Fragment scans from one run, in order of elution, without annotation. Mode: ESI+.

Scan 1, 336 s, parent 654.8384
|mass|Int.|
|---|---|
|114.093|63|
|120.081|29|
|213.160|100|
|227.104|27|
|245.116|35|
|297.178|30|
|342.180|26|
|344.181|37|
|426.215|27|
|455.262|32|
|474.743|80|
|475.244|52|
|475.741|30|
|583.324|38|

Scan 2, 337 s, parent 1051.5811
|mass|Int.|
|---|---|
|225.158|26|
|245.111|49|
|342.178|37|
|455.269|33|
|456.264|19|
|472.288|31|
|583.323|85|
|584.329|33|
|585.330|22|
|807.482|22|
|827.430|100|
|828.430|56|
|829.432|26|
|1051.578|17|

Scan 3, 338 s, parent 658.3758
|mass|Int.|
|---|---|
|120.083|33|
|126.053|24|
|211.144|35|
|213.091|25|
|217.133|31|
|239.177|28|
|245.114|100|
|326.208|24|
|342.181|44|
|343.180|31|
|455.264|27|
|472.293|24|
|555.322|25|
|583.326|31|

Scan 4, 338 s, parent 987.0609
|mass|Int.|
|---|---|
|148.061|8|
|209.093|6|
|245.113|100|
|246.115|8|
|342.180|23|
|355.163|9|
|455.267|8|
|583.322|28|
|584.322|13|
|751.442|9|
|827.424|23|
|828.438|15|
|984.481|12|
|985.492|7|

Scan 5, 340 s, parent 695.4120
|mass|Int.|
|---|---|
|138.128|100|
|139.130|12|
|188.143|13|
|189.142|11|
|229.154|40|
|245.111|14|
|285.195|79|
|286.194|22|
|313.189|46|
|314.190|9|
|383.229|31|
|384.228|10|
|598.354|14|
|695.411|75|

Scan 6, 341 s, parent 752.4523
|mass|Int.|
|---|---|
|154.161|20|
|229.153|12|
|230.112|61|
|245.110|34|
|265.189|12|
|283.201|23|
|284.205|13|
|311.196|100|
|312.198|28|
|424.279|85|
|425.283|19|
|523.345|35|
|524.349|14|
|525.361|15|

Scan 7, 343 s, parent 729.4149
|mass|Int.|
|---|---|
|183.115|31|
|197.129|26|
|199.106|32|
|200.139|86|
|201.143|32|
|227.101|49|
|228.134|36|
|229.120|29|
|245.123|27|
|342.183|41|
|344.181|100|
|455.266|30|
|583.321|96|
|638.345|35|

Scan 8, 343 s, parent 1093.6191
|mass|Int.|
|---|---|
|199.110|10|
|227.103|34|
|344.181|100|
|345.181|18|
|346.184|10|
|455.266|10|
|456.276|10|
|583.323|21|
|584.318|17|
|638.355|9|
|926.495|38|
|927.503|22|
|928.504|8|
|1032.603|10|

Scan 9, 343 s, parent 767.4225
|mass|Int.|
|---|---|
|169.133|69|
|199.106|29|
|227.102|39|
|229.118|31|
|310.138|48|
|344.180|80|
|381.211|43|
|409.208|100|
|410.209|35|
|455.263|27|
|508.276|63|
|509.281|33|
|555.327|26|
|583.322|79|

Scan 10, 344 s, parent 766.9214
|mass|Int.|
|---|---|
|102.054|29|
|169.134|48|
|199.109|43|
|227.101|61|
|229.116|43|
|310.142|60|
|342.179|50|
|344.180|100|
|381.212|34|
|382.217|33|
|409.207|62|
|508.273|72|
|509.274|42|
|583.320|48|

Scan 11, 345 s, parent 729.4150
|mass|Int.|
|---|---|
|183.112|29|
|199.105|27|
|200.140|53|
|217.134|27|
|227.101|34|
|228.134|29|
|247.123|31|
|342.176|45|
|343.182|26|
|344.182|100|
|427.269|28|
|455.263|37|
|583.322|73|
|584.326|68|

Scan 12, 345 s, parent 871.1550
|mass|Int.|
|---|---|
|197.126|23|
|199.109|18|
|226.118|20|
|227.102|53|
|229.115|16|
|296.196|21|
|340.160|28|
|344.181|100|
|345.183|27|
|453.243|38|
|455.261|29|
|527.280|39|
|583.322|41|
|653.360|17|

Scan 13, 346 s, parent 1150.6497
|mass|Int.|
|---|---|
|225.159|18|
|342.180|18|
|344.179|13|
|455.263|27|
|456.269|14|
|472.239|19|
|583.322|100|
|584.326|45|
|807.477|38|
|808.479|16|
|926.497|85|
|927.500|50|
|928.503|15|
|1150.652|34|

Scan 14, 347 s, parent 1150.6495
|mass|Int.|
|---|---|
|225.159|14|
|342.179|14|
|344.180|16|
|455.264|33|
|555.327|13|
|583.322|95|
|584.328|38|
|585.324|13|
|807.476|34|
|808.478|18|
|926.496|100|
|927.500|59|
|928.506|16|
|1150.653|37|

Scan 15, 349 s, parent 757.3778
|mass|Int.|
|---|---|
|178.136|21|
|195.146|16|
|199.108|18|
|200.121|16|
|206.125|21|
|227.100|43|
|229.113|19|
|267.131|89|
|291.218|28|
|319.211|32|
|326.176|30|
|344.179|100|
|414.198|16|
|644.010|16|

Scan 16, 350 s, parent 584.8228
|mass|Int.|
|---|---|
|133.061|22|
|140.144|46|
|183.148|28|
|204.136|27|
|213.087|28|
|217.134|21|
|230.112|100|
|245.125|23|
|303.205|81|
|304.208|19|
|331.200|52|
|337.222|34|
|365.217|22|
|399.200|19|

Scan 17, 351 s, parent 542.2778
|mass|Int.|
|---|---|
|127.087|30|
|136.077|100|
|138.127|30|
|155.080|44|
|167.081|37|
|213.088|88|
|217.132|36|
|229.155|58|
|245.128|46|
|253.142|30|
|284.157|73|
|285.193|36|
|312.156|57|
|337.219|65|

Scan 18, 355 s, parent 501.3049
|mass|Int.|
|---|---|
|86.101|18|
|138.128|100|
|188.143|21|
|199.112|19|
|216.143|17|
|243.111|36|
|243.148|23|
|285.195|46|
|301.225|41|
|312.203|17|
|313.191|19|
|335.135|22|
|402.693|19|
|501.307|39|

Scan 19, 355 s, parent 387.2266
|mass|Int.|
|---|---|
|157.075|32|
|158.084|25|
|159.084|13|
|171.096|22|
|185.108|37|
|186.108|14|
|188.143|14|
|227.153|28|
|228.155|11|
|271.141|34|
|272.149|33|
|273.160|12|
|273.198|12|
|387.228|100|

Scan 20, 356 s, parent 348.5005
|mass|Int.|
|---|---|
|68.977|7|
|120.081|10|
|139.084|7|
|148.116|7|
|160.110|7|
|205.963|7|
|209.117|7|
|232.111|100|
|232.165|9|
|233.113|33|
|234.122|7|
|272.141|8|
|330.298|7|
|346.178|51|

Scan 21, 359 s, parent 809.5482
|mass|Int.|
|---|---|
|112.112|16|
|183.150|33|
|184.153|15|
|211.144|47|
|212.144|14|
|309.217|13|
|324.227|100|
|325.230|11|
|437.310|95|
|438.315|24|
|550.391|57|
|551.398|20|
|649.463|32|
|650.470|15|

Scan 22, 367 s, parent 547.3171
|mass|Int.|
|---|---|
|120.081|39|
|140.144|31|
|195.113|28|
|217.129|16|
|239.211|46|
|245.114|100|
|267.203|35|
|314.182|16|
|342.180|42|
|343.184|24|
|427.273|26|
|428.272|15|
|455.261|43|
|486.266|19|

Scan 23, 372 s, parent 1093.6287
|mass|Int.|
|---|---|
|267.204|24|
|342.180|20|
|373.171|9|
|455.264|25|
|555.332|13|
|583.322|58|
|584.322|28|
|585.328|15|
|827.429|100|
|828.431|61|
|829.440|14|
|849.521|37|
|850.523|23|
|1093.628|37|

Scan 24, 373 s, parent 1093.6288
|mass|Int.|
|---|---|
|239.210|17|
|342.179|28|
|455.261|38|
|456.271|14|
|583.323|100|
|584.327|49|
|693.467|14|
|721.470|12|
|827.427|89|
|828.433|56|
|829.438|18|
|849.520|33|
|850.525|18|
|1093.615|18|

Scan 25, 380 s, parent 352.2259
|mass|Int.|
|---|---|
|93.073|23|
|96.083|14|
|103.058|16|
|107.048|13|
|120.079|15|
|131.051|55|
|146.101|15|
|152.064|14|
|201.136|17|
|204.174|42|
|205.179|13|
|213.097|13|
|271.934|14|
|352.225|100|

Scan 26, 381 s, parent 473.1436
|mass|Int.|
|---|---|
|400.029|3|
|409.174|100|
|410.175|16|
|417.085|3|
|473.146|65|

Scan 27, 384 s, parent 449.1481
|mass|Int.|
|---|---|
|80.952|12|
|151.022|14|
|163.013|16|
|175.017|34|
|209.186|12|
|227.046|19|
|249.057|13|
|331.135|22|
|332.928|12|
|337.021|100|
|354.697|13|
|355.029|14|
|393.082|52|
|394.086|15|

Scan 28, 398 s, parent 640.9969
|mass|Int.|
|---|---|
|89.065|36|
|134.020|38|
|150.058|44|
|154.157|49|
|176.082|33|
|207.101|33|
|224.073|34|
|287.125|36|
|325.242|38|
|417.142|41|
|467.751|37|
|529.129|39|
|544.999|38|
|602.023|100|

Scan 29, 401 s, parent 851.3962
|mass|Int.|
|---|---|
|90.979|8|
|133.969|7|
|175.987|7|
|370.826|7|
|437.192|100|
|438.196|45|
|444.256|7|
|513.939|8|
|517.921|7|
|520.798|10|
|599.296|8|
|603.044|10|
|622.139|14|
|644.017|7|

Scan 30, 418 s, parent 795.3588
|mass|Int.|
|---|---|
|134.089|6|
|164.930|5|
|277.721|5|
|333.130|5|
|344.089|5|
|388.225|6|
|409.174|100|
|409.243|13|
|410.176|31|
|411.181|7|
|427.187|8|
|437.190|15|
|439.196|5|
|765.061|5|

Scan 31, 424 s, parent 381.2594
|mass|Int.|
|---|---|
|129.054|5|
|143.088|4|
|155.051|5|
|155.109|4|
|159.050|5|
|161.062|4|
|171.063|28|
|173.078|14|
|202.127|5|
|296.234|5|
|319.229|6|
|329.273|4|
|379.324|5|
|381.259|100|

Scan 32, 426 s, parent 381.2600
|mass|Int.|
|---|---|
|45.010|5|
|108.082|6|
|171.062|48|
|173.079|13|
|176.061|5|
|205.141|5|
|228.174|5|
|232.922|6|
|262.263|5|
|265.100|5|
|271.158|5|
|292.190|6|
|310.141|6|
|381.260|100|

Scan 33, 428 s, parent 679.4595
|mass|Int.|
|---|---|
|135.041|5|
|154.090|5|
|187.118|5|
|188.975|5|
|241.055|5|
|284.148|4|
|307.326|4|
|325.191|4|
|437.199|11|
|438.213|5|
|449.269|4|
|451.323|4|
|504.531|5|
|679.459|100|

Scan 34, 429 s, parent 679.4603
|mass|Int.|
|---|---|
|100.998|4|
|102.060|5|
|219.025|6|
|265.959|4|
|275.087|4|
|337.289|4|
|351.999|4|
|359.012|5|
|371.998|5|
|457.340|5|
|490.920|4|
|580.095|5|
|660.307|4|
|679.457|100|

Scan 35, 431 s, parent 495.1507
|mass|Int.|
|---|---|
|87.045|12|
|119.088|11|
|150.123|10|
|160.117|10|
|181.028|12|
|184.074|11|
|187.072|12|
|218.023|10|
|303.118|23|
|310.054|11|
|413.184|15|
|437.191|100|
|438.189|55|
|463.238|10|

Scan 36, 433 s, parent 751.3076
|mass|Int.|
|---|---|
|337.102|38|
|337.231|6|
|338.105|6|
|437.192|100|
|437.311|3|
|438.196|27|
|439.196|7|
|540.257|3|
|685.080|3|

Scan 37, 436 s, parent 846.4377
|mass|Int.|
|---|---|
|119.086|59|
|129.054|8|
|135.082|14|
|220.127|6|
|281.134|12|
|282.148|7|
|356.966|5|
|415.211|19|
|416.217|6|
|437.107|6|
|437.192|100|
|438.203|10|
|613.778|6|
|665.143|7|

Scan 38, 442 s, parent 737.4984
|mass|Int.|
|---|---|
|133.084|8|
|164.927|4|
|219.025|5|
|233.159|5|
|353.033|4|
|417.284|4|
|437.193|5|
|455.336|6|
|548.951|4|
|603.748|5|
|658.817|5|
|724.511|5|
|734.568|5|
|737.499|100|

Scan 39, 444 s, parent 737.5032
|mass|Int.|
|---|---|
|127.151|7|
|160.057|8|
|175.038|7|
|240.150|8|
|281.144|9|
|305.138|7|
|324.264|8|
|399.202|7|
|427.013|8|
|437.194|15|
|459.242|7|
|676.003|12|
|715.156|8|
|737.502|100|

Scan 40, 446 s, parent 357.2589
|mass|Int.|
|---|---|
|123.093|8|
|152.083|8|
|201.018|8|
|210.185|9|
|225.110|8|
|227.937|8|
|253.232|8|
|258.900|7|
|261.105|7|
|266.079|8|
|270.151|7|
|272.144|8|
|310.330|10|
|357.260|100|

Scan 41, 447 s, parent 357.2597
|mass|Int.|
|---|---|
|101.004|10|
|101.060|8|
|103.048|8|
|104.050|9|
|140.909|9|
|153.031|8|
|154.046|8|
|159.055|8|
|184.112|8|
|285.702|9|
|288.164|8|
|299.167|10|
|302.892|8|
|357.258|100|

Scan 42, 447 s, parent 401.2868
|mass|Int.|
|---|---|
|86.098|10|
|98.101|6|
|115.962|9|
|122.067|6|
|126.124|7|
|151.978|7|
|161.135|7|
|198.100|8|
|253.048|6|
|291.236|7|
|300.268|7|
|348.094|7|
|356.834|7|
|401.286|100|

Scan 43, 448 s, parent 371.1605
|mass|Int.|
|---|---|
|107.085|11|
|130.070|12|
|135.101|13|
|137.828|11|
|160.075|14|
|188.047|12|
|191.054|12|
|222.122|13|
|231.051|11|
|244.215|12|
|262.933|15|
|271.934|14|
|325.338|13|
|371.161|100|

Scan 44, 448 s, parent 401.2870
|mass|Int.|
|---|---|
|125.097|6|
|164.157|6|
|198.983|6|
|199.881|7|
|225.092|7|
|289.072|6|
|296.295|35|
|297.291|14|
|318.977|6|
|369.965|7|
|373.964|7|
|374.183|7|
|376.309|8|
|401.286|100|

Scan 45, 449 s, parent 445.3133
|mass|Int.|
|---|---|
|143.074|10|
|153.004|13|
|160.072|12|
|175.014|24|
|218.161|10|
|222.140|12|
|239.996|11|
|246.023|11|
|274.020|11|
|307.106|13|
|389.137|15|
|406.444|13|
|438.179|11|
|445.312|100|

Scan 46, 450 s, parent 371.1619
|mass|Int.|
|---|---|
|83.087|12|
|109.104|11|
|119.085|9|
|131.086|10|
|193.135|10|
|206.972|9|
|242.293|10|
|260.245|10|
|269.948|10|
|283.181|9|
|313.230|10|
|347.223|10|
|369.235|11|
|371.161|100|

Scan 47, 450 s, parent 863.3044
|mass|Int.|
|---|---|
|211.264|4|
|242.283|71|
|243.288|11|
|244.126|3|
|440.731|3|
|447.425|3|
|455.951|4|
|477.989|3|
|518.283|3|
|622.028|100|
|623.034|16|
|624.030|8|
|755.102|3|

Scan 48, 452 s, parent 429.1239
|mass|Int.|
|---|---|
|85.031|11|
|135.118|9|
|146.059|9|
|173.112|9|
|204.156|9|
|225.110|10|
|249.167|9|
|371.161|100|
|372.163|26|
|389.165|20|
|406.179|9|
|407.157|10|
|417.097|9|
|427.363|10|

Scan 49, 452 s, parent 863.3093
|mass|Int.|
|---|---|
|154.053|10|
|161.057|10|
|178.058|10|
|242.193|13|
|242.286|42|
|243.281|10|
|244.286|9|
|347.123|11|
|410.876|11|
|622.029|100|
|622.116|12|
|623.030|21|
|694.657|10|
|803.049|11|

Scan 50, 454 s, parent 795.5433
|mass|Int.|
|---|---|
|117.098|5|
|143.081|6|
|193.926|6|
|223.048|6|
|324.174|5|
|327.198|6|
|371.161|13|
|389.099|5|
|389.177|5|
|485.299|6|
|489.112|6|
|708.351|7|
|740.241|5|
|795.542|100|

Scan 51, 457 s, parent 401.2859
|mass|Int.|
|---|---|
|83.090|15|
|97.103|22|
|107.062|14|
|133.972|12|
|134.096|12|
|135.967|13|
|138.910|15|
|143.118|12|
|246.981|13|
|250.811|15|
|260.104|13|
|283.260|69|
|284.269|34|
|401.285|100|

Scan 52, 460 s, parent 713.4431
|mass|Int.|
|---|---|
|107.091|3|
|147.081|3|
|166.094|3|
|186.094|3|
|197.195|3|
|248.242|3|
|318.168|4|
|371.161|4|
|373.291|4|
|375.187|3|
|386.855|3|
|437.182|3|
|584.329|3|
|713.442|100|

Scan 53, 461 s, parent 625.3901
|mass|Int.|
|---|---|
|331.951|3|
|393.966|4|
|413.977|3|
|455.985|4|
|475.991|4|
|477.988|5|
|540.004|13|
|541.010|5|
|558.014|5|
|622.029|100|
|623.030|35|
|625.389|18|

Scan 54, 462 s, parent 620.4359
|mass|Int.|
|---|---|
|125.991|9|
|269.935|9|
|289.942|13|
|331.953|16|
|351.958|13|
|393.969|36|
|413.977|20|
|415.972|22|
|455.985|28|
|475.995|29|
|477.988|46|
|540.005|100|
|541.007|16|
|558.015|34|

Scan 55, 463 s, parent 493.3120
|mass|Int.|
|---|---|
|80.952|11|
|91.055|14|
|117.053|20|
|143.036|11|
|171.062|12|
|203.123|10|
|217.158|10|
|260.913|11|
|305.187|11|
|320.253|13|
|329.284|10|
|374.244|10|
|490.300|12|
|493.311|100|

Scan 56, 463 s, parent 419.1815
|mass|Int.|
|---|---|
|120.967|7|
|146.983|16|
|160.082|4|
|200.168|3|
|203.043|13|
|221.054|16|
|233.168|3|
|247.069|4|
|285.104|10|
|321.142|31|
|321.200|4|
|322.145|4|
|416.302|4|
|419.181|100|

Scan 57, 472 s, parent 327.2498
|mass|Int.|
|---|---|
|93.073|9|
|97.105|9|
|105.070|13|
|107.056|8|
|121.101|8|
|137.094|9|
|186.226|13|
|187.224|9|
|212.184|9|
|221.199|9|
|249.029|9|
|284.169|8|
|312.312|8|
|327.250|100|

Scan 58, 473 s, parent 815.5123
|mass|Int.|
|---|---|
|117.094|3|
|121.066|3|
|133.085|3|
|177.110|3|
|198.985|3|
|201.128|3|
|242.291|3|
|288.890|3|
|327.216|3|
|330.118|3|
|574.219|3|
|587.187|3|
|614.719|3|
|815.513|100|

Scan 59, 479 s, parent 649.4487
|mass|Int.|
|---|---|
|80.950|4|
|133.087|3|
|163.130|3|
|177.052|4|
|244.131|3|
|299.098|3|
|321.230|4|
|461.277|3|
|523.154|5|
|523.184|3|
|579.223|6|
|586.002|3|
|597.236|6|
|649.449|100|

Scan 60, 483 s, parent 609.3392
|mass|Int.|
|---|---|
|87.045|3|
|114.910|2|
|121.096|2|
|126.999|2|
|135.004|2|
|151.983|2|
|171.068|2|
|329.204|3|
|363.000|3|
|541.362|2|
|563.541|2|
|566.542|2|
|607.321|4|
|609.339|100|

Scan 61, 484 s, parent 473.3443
|mass|Int.|
|---|---|
|102.066|8|
|165.091|11|
|176.067|11|
|179.105|7|
|199.126|9|
|200.095|7|
|217.101|11|
|239.147|8|
|240.054|7|
|250.184|8|
|287.223|7|
|303.182|8|
|305.148|8|
|473.342|100|

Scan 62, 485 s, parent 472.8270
|mass|Int.|
|---|---|
|87.047|22|
|89.061|27|
|133.087|100|
|144.075|42|
|155.106|26|
|177.113|38|
|188.101|17|
|251.082|17|
|274.111|16|
|322.769|16|
|391.188|21|
|393.200|24|
|437.232|29|
|471.321|20|

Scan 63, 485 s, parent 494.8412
|mass|Int.|
|---|---|
|87.047|21|
|89.060|36|
|89.082|18|
|90.068|22|
|111.071|19|
|122.065|20|
|133.085|100|
|177.113|17|
|207.785|17|
|221.142|27|
|239.147|18|
|333.180|32|
|384.240|18|
|481.263|25|

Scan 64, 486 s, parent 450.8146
|mass|Int.|
|---|---|
|89.062|51|
|89.077|18|
|133.088|100|
|144.078|27|
|166.091|20|
|177.111|60|
|178.116|27|
|199.090|18|
|327.673|18|
|333.186|21|
|385.182|18|
|435.212|16|
|437.234|61|
|438.237|18|

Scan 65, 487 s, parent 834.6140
|mass|Int.|
|---|---|
|89.061|38|
|117.090|16|
|131.072|24|
|133.087|100|
|134.090|11|
|175.097|16|
|177.112|85|
|178.114|12|
|221.139|25|
|353.214|21|
|397.241|13|
|635.383|77|
|636.386|26|
|834.612|66|

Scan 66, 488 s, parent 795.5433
|mass|Int.|
|---|---|
|106.968|2|
|133.088|2|
|135.093|1|
|178.121|1|
|222.140|1|
|258.139|1|
|593.360|2|
|708.486|1|
|738.328|1|
|749.502|1|
|763.357|1|
|792.733|1|
|793.497|3|
|795.542|100|

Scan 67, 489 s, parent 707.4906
|mass|Int.|
|---|---|
|89.062|1|
|133.086|1|
|134.090|1|
|343.145|1|
|537.487|2|
|538.488|1|
|704.474|1|
|707.491|100|

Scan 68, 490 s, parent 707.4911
|mass|Int.|
|---|---|
|97.104|1|
|133.086|2|
|134.091|1|
|135.092|1|
|177.112|1|
|221.140|1|
|275.236|1|
|299.260|1|
|537.484|5|
|538.490|1|
|539.507|1|
|591.211|1|
|664.487|1|
|707.491|100|

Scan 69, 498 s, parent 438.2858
|mass|Int.|
|---|---|
|141.062|86|
|149.097|63|
|156.138|60|
|173.138|60|
|176.063|83|
|193.101|65|
|235.133|56|
|313.026|67|
|315.832|64|
|344.288|63|
|355.150|100|
|367.118|55|
|394.399|58|
|420.661|59|

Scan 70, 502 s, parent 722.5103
|mass|Int.|
|---|---|
|110.070|13|
|124.866|12|
|134.084|12|
|209.994|14|
|266.848|13|
|337.088|14|
|345.015|13|
|437.207|12|
|537.486|34|
|551.500|65|
|552.518|20|
|645.319|14|
|685.434|14|
|722.510|100|

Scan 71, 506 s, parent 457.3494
|mass|Int.|
|---|---|
|101.082|3|
|103.056|3|
|224.163|3|
|236.180|3|
|261.132|4|
|262.137|4|
|314.272|3|
|325.302|3|
|390.453|3|
|408.422|4|
|410.453|3|
|437.702|3|
|454.492|3|
|457.349|100|

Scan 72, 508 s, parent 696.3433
|mass|Int.|
|---|---|
|117.091|10|
|176.064|14|
|337.023|23|
|393.084|24|
|525.180|25|
|526.186|18|
|581.243|78|
|582.243|50|
|583.241|11|
|637.303|44|
|637.369|10|
|638.309|21|
|639.314|12|
|659.285|100|

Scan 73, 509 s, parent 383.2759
|mass|Int.|
|---|---|
|150.075|11|
|151.116|11|
|170.060|9|
|187.121|8|
|196.080|11|
|198.151|9|
|202.105|9|
|231.069|8|
|241.847|9|
|263.142|10|
|325.270|9|
|354.158|9|
|381.260|10|
|383.276|100|

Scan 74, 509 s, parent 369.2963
|mass|Int.|
|---|---|
|86.096|9|
|95.088|9|
|103.054|8|
|110.107|8|
|124.083|8|
|147.080|8|
|147.121|9|
|164.147|9|
|166.173|8|
|241.279|8|
|265.019|9|
|281.267|9|
|367.328|10|
|369.295|100|

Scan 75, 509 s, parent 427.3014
|mass|Int.|
|---|---|
|98.937|5|
|113.070|6|
|137.024|6|
|139.993|6|
|147.126|5|
|170.156|6|
|171.984|6|
|180.937|6|
|187.126|6|
|208.964|6|
|294.093|5|
|371.161|5|
|425.283|6|
|427.301|100|

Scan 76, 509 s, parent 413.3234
|mass|Int.|
|---|---|
|82.947|10|
|90.983|11|
|109.106|9|
|119.086|13|
|135.007|9|
|157.101|11|
|178.121|9|
|183.188|13|
|213.047|9|
|245.129|9|
|281.121|10|
|284.226|10|
|299.133|10|
|413.324|100|

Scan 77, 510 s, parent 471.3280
|mass|Int.|
|---|---|
|80.953|10|
|100.079|11|
|104.015|9|
|108.054|9|
|190.193|11|
|282.138|9|
|314.099|11|
|327.285|11|
|367.834|9|
|386.742|9|
|422.434|34|
|423.440|21|
|468.441|9|
|471.326|100|

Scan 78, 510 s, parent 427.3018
|mass|Int.|
|---|---|
|73.049|5|
|79.095|6|
|116.976|7|
|135.115|6|
|176.065|6|
|184.888|9|
|186.889|5|
|243.073|5|
|254.838|5|
|261.767|7|
|271.174|5|
|388.374|5|
|425.279|7|
|427.302|100|

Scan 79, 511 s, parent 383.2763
|mass|Int.|
|---|---|
|91.055|12|
|95.088|10|
|104.062|13|
|127.977|11|
|131.050|11|
|140.989|11|
|144.091|12|
|150.955|11|
|151.114|10|
|173.139|10|
|201.258|13|
|297.226|13|
|323.130|12|
|383.273|100|

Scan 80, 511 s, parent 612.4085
|mass|Int.|
|---|---|
|117.091|7|
|175.136|5|
|186.113|6|
|309.327|4|
|310.313|7|
|327.335|5|
|331.210|5|
|389.253|4|
|429.285|5|
|507.832|4|
|553.260|4|
|609.338|7|
|610.346|10|
|612.411|100|

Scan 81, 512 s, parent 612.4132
|mass|Int.|
|---|---|
|87.043|9|
|117.092|18|
|195.146|5|
|282.280|9|
|299.256|5|
|299.312|5|
|310.301|7|
|389.248|14|
|414.293|14|
|445.288|6|
|503.336|5|
|609.339|7|
|610.347|8|
|612.412|100|

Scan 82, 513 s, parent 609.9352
|mass|Int.|
|---|---|
|107.048|87|
|175.131|55|
|179.105|57|
|206.898|57|
|233.177|92|
|239.107|65|
|250.175|80|
|283.261|52|
|310.306|82|
|340.056|52|
|389.254|96|
|447.290|55|
|505.330|100|
|566.571|60|

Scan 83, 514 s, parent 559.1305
|mass|Int.|
|---|---|
|214.167|11|
|221.081|12|
|225.044|24|
|227.045|15|
|287.010|13|
|288.009|11|
|300.061|22|
|301.064|16|
|301.209|100|
|302.216|14|
|357.064|15|
|439.333|13|
|445.283|11|
|559.131|49|

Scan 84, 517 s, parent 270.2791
|mass|Int.|
|---|---|
|100.074|8|
|107.062|6|
|124.081|10|
|126.970|5|
|133.000|7|
|135.979|6|
|150.055|5|
|186.136|6|
|207.101|5|
|212.146|5|
|227.075|5|
|229.129|6|
|231.125|6|
|270.278|100|

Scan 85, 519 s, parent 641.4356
|mass|Int.|
|---|---|
|117.091|5|
|175.132|7|
|216.942|3|
|219.175|4|
|233.174|4|
|285.807|3|
|313.197|3|
|339.979|3|
|353.187|4|
|371.236|4|
|389.241|5|
|390.249|3|
|639.425|3|
|641.434|100|

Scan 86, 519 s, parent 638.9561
|mass|Int.|
|---|---|
|117.092|100|
|118.097|61|
|161.055|39|
|165.032|60|
|175.130|52|
|176.070|39|
|241.065|42|
|310.310|44|
|353.185|73|
|354.195|46|
|525.218|52|
|545.373|37|
|581.280|49|
|637.340|94|

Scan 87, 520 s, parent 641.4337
|mass|Int.|
|---|---|
|117.101|9|
|155.099|9|
|158.109|9|
|171.018|8|
|202.897|8|
|242.851|7|
|243.303|9|
|313.197|11|
|318.239|7|
|346.779|10|
|505.345|9|
|621.411|10|
|638.368|9|
|641.436|100|

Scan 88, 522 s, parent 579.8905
|mass|Int.|
|---|---|
|87.046|100|
|88.049|25|
|107.085|22|
|117.091|29|
|145.089|21|
|230.261|19|
|241.107|20|
|299.154|20|
|381.302|30|
|417.242|36|
|559.367|75|
|559.868|41|
|560.369|25|
|573.369|22|

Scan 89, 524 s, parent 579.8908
|mass|Int.|
|---|---|
|87.046|100|
|88.051|43|
|109.100|40|
|117.092|51|
|119.086|70|
|133.065|38|
|286.130|42|
|296.294|40|
|341.194|39|
|515.313|51|
|533.334|44|
|555.643|39|
|559.372|90|
|573.352|41|

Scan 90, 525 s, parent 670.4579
|mass|Int.|
|---|---|
|117.092|6|
|175.135|7|
|176.136|2|
|186.121|5|
|190.901|2|
|244.847|3|
|255.158|3|
|302.755|2|
|340.229|3|
|390.246|2|
|622.030|6|
|661.438|2|
|668.456|2|
|670.456|100|

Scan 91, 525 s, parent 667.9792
|mass|Int.|
|---|---|
|117.092|100|
|118.090|23|
|137.101|17|
|175.134|55|
|176.138|18|
|186.126|55|
|233.175|49|
|313.204|27|
|371.241|24|
|389.246|35|
|415.248|25|
|563.398|18|
|622.029|65|
|623.029|22|

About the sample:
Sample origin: Staphylococcus aureus
Instrument: maxis
Preparation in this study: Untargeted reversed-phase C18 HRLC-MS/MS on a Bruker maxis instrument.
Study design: Untargeted metabolomics of two growth media, cation-adjusted Mueller-Hinton broth and RPMI, each with or without Staphylococcus aureus. The design compares culture against medium-only controls in each medium.
Medium: RPMI
Project: UCSD U01 iARM Preliminary Metabolomics Untargeted RP-C18
Tags: UCSD U01
MassIVE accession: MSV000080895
